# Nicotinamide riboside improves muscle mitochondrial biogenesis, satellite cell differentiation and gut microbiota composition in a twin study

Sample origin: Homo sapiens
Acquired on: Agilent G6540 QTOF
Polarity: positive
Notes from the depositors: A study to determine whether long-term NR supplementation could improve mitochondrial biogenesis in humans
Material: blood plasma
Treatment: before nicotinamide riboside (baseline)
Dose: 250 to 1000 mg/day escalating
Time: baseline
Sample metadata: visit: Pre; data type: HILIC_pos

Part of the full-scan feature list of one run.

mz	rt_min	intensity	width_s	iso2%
212.144	4.48	1.1e3	31	-
422.350	4.48	3.9e2	7	-
204.122	4.49	6.7e2	6	-
193.144	4.49	6.2e2	14	-
171.150	4.49	5.7e2	21	-
90.935	4.49	5.7e2	8	-
263.139	4.50	1.7e3	2	-
102.090	4.50	4.6e2	2	-
476.194	4.50	4.2e2	3	-
290.283	4.50	4.0e2	18	-
202.119	4.51	1.6e3	6	-
431.175	4.51	6.4e2	5	-
585.472	4.51	4.2e2	6	-
209.139	4.51	4.2e2	6	-
224.129	4.52	9.1e2	18	-
141.066	4.52	5.1e2	7	-
197.128	4.52	4.9e2	9	-
312.166	4.52	4.4e2	4	-
145.099	4.53	5.8e2	5	-
416.144	4.53	4.0e2	8	-
391.285	4.54	1.9e3	31	-
156.114	4.54	9.2e2	4	-
794.548	4.54	8.6e2	5	-
435.127	4.54	8.4e2	14	-
210.160	4.54	6.9e2	13	-
199.130	4.54	5.6e2	7	-
282.281	4.54	4.5e2	4	-
175.108	4.55	9.3e2	5	-
257.224	4.55	5.3e2	9	-
469.436	4.55	5.0e2	5	-
162.126	4.55	4.6e2	7	-
69.070	4.55	4.1e2	4	-
180.049	4.56	8.4e2	16	-
338.143	4.56	5.5e2	3	-
227.174	4.57	9.8e2	9	-
375.099	4.57	6.0e2	9	-
469.390	4.57	5.8e2	12	-
688.520	4.57	4.7e2	12	-
59.060	4.58	6.3e2	23	-
171.150	4.58	5.9e2	11	-
